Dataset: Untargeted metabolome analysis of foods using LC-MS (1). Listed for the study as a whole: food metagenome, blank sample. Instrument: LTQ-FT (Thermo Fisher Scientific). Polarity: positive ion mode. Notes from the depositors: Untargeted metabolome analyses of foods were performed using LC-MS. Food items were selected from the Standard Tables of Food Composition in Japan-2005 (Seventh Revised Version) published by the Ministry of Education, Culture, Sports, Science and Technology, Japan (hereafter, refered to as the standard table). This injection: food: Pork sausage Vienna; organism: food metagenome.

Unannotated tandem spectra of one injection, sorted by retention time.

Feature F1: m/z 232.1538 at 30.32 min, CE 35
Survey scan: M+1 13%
172.9009	1000
84.8482	318
154.3840	33
144.0800	21

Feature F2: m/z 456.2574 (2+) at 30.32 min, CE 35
398.9800	1000
658.4194	625
254.1980	363
602.4487	349
699.4462	218
350.4033	217
310.2330	203
659.4537	196
505.4241	153
603.4990	117
407.2487	109
700.4732	83
447.4395	78
213.1853	71
506.3764	35
660.5793	35
408.2929	31
311.1562	21
604.5596	21
399.9206	21

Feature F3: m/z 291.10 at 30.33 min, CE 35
273.0927	1000
245.1197	838
162.0005	299
144.8973	198
124.0336	190
169.9901	105
229.1850	70
206.1033	60
255.0306	54
224.0555	49
151.9937	42
274.1726	31

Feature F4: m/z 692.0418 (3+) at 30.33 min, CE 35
822.7960	1000
1929.5851	527
1857.5673	449
823.5488	233
1999.7506	229
1950.7572	138
413.2341	121
1909.7628	117
1924.5253	109
1941.7830	102
1994.6332	86
1954.8567	72
431.1463	71
1981.8402	70
1984.0560	68
858.8871	63
1969.2234	62
824.1562	61
1976.0292	60
1885.4269	59
1953.2152	56
858.0567	51
1986.2439	48
1962.6283	47
1619.4552	40
1905.5011	39
884.0129	39
703.2493	33
1883.6322	32
1918.2606	31
342.1662	30
1988.4485	28
576.6500	27
1919.7113	25
774.2750	24
1959.4158	24

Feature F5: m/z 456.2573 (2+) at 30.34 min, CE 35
398.9596	1000
658.4560	607
602.4659	417
254.2327	308
350.3720	280
699.5339	230
310.2069	218
505.4450	167
659.5286	167
603.5585	136
407.3367	125
447.3695	100
700.5738	73
301.7204	63
213.1895	44
255.2547	40
311.2745	37
506.4573	33
408.3671	21

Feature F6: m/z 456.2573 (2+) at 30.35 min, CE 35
398.9403	1000
658.4267	561
602.4595	370
254.1738	352
310.1908	226
350.4493	210
659.4780	203
699.4506	197
505.3651	187
603.4612	117
407.3723	114
447.5954	101
700.4709	85
399.8263	53
506.3813	51
213.1072	48
255.2155	35
311.1077	33
408.3316	26
195.0885	22

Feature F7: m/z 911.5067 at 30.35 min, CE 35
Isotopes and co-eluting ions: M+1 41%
894.5727	1000
893.5786	574
814.5574	476
755.5181	272
658.4873	188
895.6352	139
797.6287	99
717.5149	81
349.2764	71
407.3839	68
876.4954	53
310.3464	47
867.6859	40
796.6186	36
505.5775	36
861.8451	34
561.5122	33
815.6153	32
751.0523	28
884.9934	26
851.8501	24
852.8233	23
890.4865	23
700.7426	21

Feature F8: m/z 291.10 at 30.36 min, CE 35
273.0754	1000
245.2158	977
161.9913	282
124.0541	244
229.1256	147
144.9877	135
169.9373	98
206.0272	73
274.0849	52
255.1390	50
224.0995	47
151.9410	35

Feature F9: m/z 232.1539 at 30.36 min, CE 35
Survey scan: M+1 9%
174.0674	1000
172.9676	384
84.9170	289
85.9350	186
191.8234	136
215.0846	53
223.8272	39
209.7987	32
144.9857	23
187.1585	20

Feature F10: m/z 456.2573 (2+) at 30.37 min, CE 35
398.9547	1000
658.4162	639
602.4127	421
254.1436	356
350.4698	271
699.4684	242
310.2454	235
659.4977	196
505.4356	190
603.4188	93
407.3118	93
700.5308	83
255.1328	53
213.1773	48
660.4279	47
506.4145	45
447.4408	44
408.3361	31
400.0082	29
301.6728	27
195.0513	25
351.3623	24
311.2133	23

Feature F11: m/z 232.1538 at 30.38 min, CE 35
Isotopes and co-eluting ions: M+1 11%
174.0924	1000
173.0165	622
84.9238	326
191.9098	268
215.0992	170
209.9346	72

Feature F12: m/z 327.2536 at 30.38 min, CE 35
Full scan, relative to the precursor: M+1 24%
191.1104	1000
177.1227	83
203.1993	68
318.2798	52
310.0902	51
230.1759	41
148.8542	28
111.8854	28
211.1457	24

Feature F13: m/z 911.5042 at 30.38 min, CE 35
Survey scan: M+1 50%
894.6435	1000
893.5387	807
814.5663	477
658.4996	248
755.5630	167
797.4485	159
895.7505	81
796.3236	55
899.2404	54
310.1346	51
717.8307	49
407.3126	47
464.2856	46
815.6486	46
700.5350	38
505.4944	32
561.6887	32
620.4898	30
683.4514	28
460.2574	25
717.1762	25
779.5604	25
798.1546	24
756.4756	24
850.4147	21
852.0447	21

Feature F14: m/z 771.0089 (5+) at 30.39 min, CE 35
1999.8932	1000
1942.4584	722
1952.8282	500
1987.8160	247
1929.7281	210
1963.3450	196
1948.0188	181
1997.0007	116
1922.4377	86
1958.7260	80
1985.6188	74
1979.2937	74
1989.7709	69
1938.9684	65
1974.2118	65
1953.5745	58
1981.8893	51
1975.2892	46
759.4037	43
1956.4154	39
897.6362	38
1937.6403	38
1997.8719	36
1853.7484	34
923.2678	33
760.5334	29
887.0503	27
1995.5665	23
838.2248	23
1945.0912	22
738.1153	21
1991.3527	21
861.2046	21
892.9916	21

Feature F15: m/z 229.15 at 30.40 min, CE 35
115.9961	1000
211.0859	39
69.9388	38
85.9426	38

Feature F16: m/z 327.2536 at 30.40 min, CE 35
191.1397	1000
203.1862	59
230.2225	43
318.1657	42
193.1133	41
189.0701	31
149.1451	24
228.9886	24
201.0140	22

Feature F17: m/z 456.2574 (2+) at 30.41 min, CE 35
399.1900	1000
659.3996	617
658.3745	317
399.8025	295
603.4448	258
254.1315	252
350.7215	214
310.2485	187
700.4230	179
602.4032	147
660.5209	130
255.1878	113
506.4505	105
447.9153	94
311.2635	81
407.2378	77
604.6171	76
699.4706	72
213.1567	66
408.3867	66
701.3942	51
505.4489	49
351.4136	40
571.2321	38
530.7128	37
302.8001	29
661.5690	25
529.0617	23
409.1733	23
539.3082	23

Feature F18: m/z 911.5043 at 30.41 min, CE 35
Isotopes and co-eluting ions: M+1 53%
893.8117	1000
894.5388	747
814.5180	384
658.4980	228
407.2383	201
755.2475	124
561.3644	94
813.0176	75
797.6834	62
408.1519	59
699.1860	59
780.2510	52
853.7071	45
310.2040	39
736.4415	36
505.0979	31
849.7468	24
852.5777	23
867.9443	23
659.5425	23
620.7361	21
717.7453	20

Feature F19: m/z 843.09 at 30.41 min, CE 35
824.5167	1000
810.3887	569
793.2534	544
832.1548	458
758.4823	332
806.7112	297
803.8745	279
684.6707	245
700.3674	131
596.5720	103
825.6921	101
723.2766	97
443.3761	63
495.0103	53
657.1661	52
585.3080	49
796.5518	45

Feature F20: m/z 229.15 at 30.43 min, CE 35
115.9249	1000
69.8940	68
85.9701	47
211.0795	44
183.1807	43

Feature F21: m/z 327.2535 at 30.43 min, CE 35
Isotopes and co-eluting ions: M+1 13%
191.1836	1000
148.9922	72
203.1495	60
151.0646	34
250.9053	34
229.0535	24
189.1209	22
270.8769	22

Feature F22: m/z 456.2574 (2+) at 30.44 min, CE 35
399.3728	1000
659.5726	647
254.2468	339
603.5338	292
658.4562	270
602.5329	248
700.5063	186
311.1971	182
310.2862	179
255.1459	171
350.3737	139
604.4168	113
660.3987	91
699.4778	89
408.3474	83
447.8643	83
506.4510	78
302.3901	67
407.3623	64
256.3659	61
528.3387	58
701.6897	56
505.2833	50
576.9459	45
779.4699	39
529.2331	39
570.7396	38
445.1875	38
396.9450	34
520.6105	32
439.5094	26
372.6877	25

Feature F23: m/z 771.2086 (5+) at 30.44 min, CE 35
1962.2008	1000
1921.7850	953
1888.1390	685
1993.2903	455
1958.0966	451
1969.6923	390
897.0346	285
1985.7682	243
1893.9524	223
1930.8046	207
1928.7517	197
1939.3499	193
1808.3199	186
1971.4662	180
1981.1671	157
923.0195	156
907.0579	155
1773.8204	146
897.6966	141
1967.2454	130
1922.5281	128
927.6255	108
892.8901	98
926.9480	89
1906.3782	84
1978.1969	83
755.6936	82
1037.2068	78
883.0869	73
889.6161	71
1736.2394	70
1984.7683	69
1945.4423	66
1955.6681	65
1809.7338	56
1952.4008	55

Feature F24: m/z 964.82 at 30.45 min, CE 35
946.5761	1000
895.5522	402
594.2157	392
932.0093	340
489.2199	308
841.1292	250
766.5792	200
893.3499	171
842.5877	158
853.5321	155
322.8172	155
865.9926	142
867.4926	125
435.1856	75
923.5259	72
916.2591	61
506.8637	36

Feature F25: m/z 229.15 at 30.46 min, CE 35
115.9978	1000
69.9744	94
211.0578	73
183.1700	60
85.9799	55

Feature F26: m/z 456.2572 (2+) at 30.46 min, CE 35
399.0207	1000
658.4240	602
254.1468	356
602.4356	317
659.4432	275
350.4644	214
310.2124	196
699.4539	182
505.3855	168
603.4431	159
407.3008	114
447.5461	101
700.5340	92
399.8376	69
213.1400	56
255.2143	53
506.3522	50
311.2751	47
660.4129	46
528.3450	36
408.4131	36
604.5300	31
301.9126	26
351.4282	24
701.5424	23

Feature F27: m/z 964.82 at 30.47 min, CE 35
913.7350	1000
855.2339	698
897.3629	655
898.5200	552

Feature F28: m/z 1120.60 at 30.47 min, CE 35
1071.4595	1000
956.8446	270
320.2957	119

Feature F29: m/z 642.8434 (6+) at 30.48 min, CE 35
1987.9456	1000
1992.0253	697
742.1054	537
738.3968	243
1937.4738	221
1981.7328	197
1965.2732	169
1934.6810	163
1971.0297	117
1974.8156	102
1948.4802	84
860.8167	53
698.9384	53
706.2010	51
1903.8617	44
1917.9958	43
1908.9474	41
703.1520	41
631.2817	41
1905.9553	38
708.3572	38
618.9907	37
712.1993	36
601.4257	36
715.7335	35
745.1853	34
1956.1805	34
617.7727	33
1991.2336	33
1997.3287	32
816.3229	32
616.5540	31
731.3262	30
759.9855	29
1927.7928	29
709.8432	27

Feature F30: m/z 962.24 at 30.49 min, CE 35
822.6317	1000
397.2275	653
925.5917	510
607.8068	293
747.7872	224
713.6179	173
448.0150	162
819.6710	127
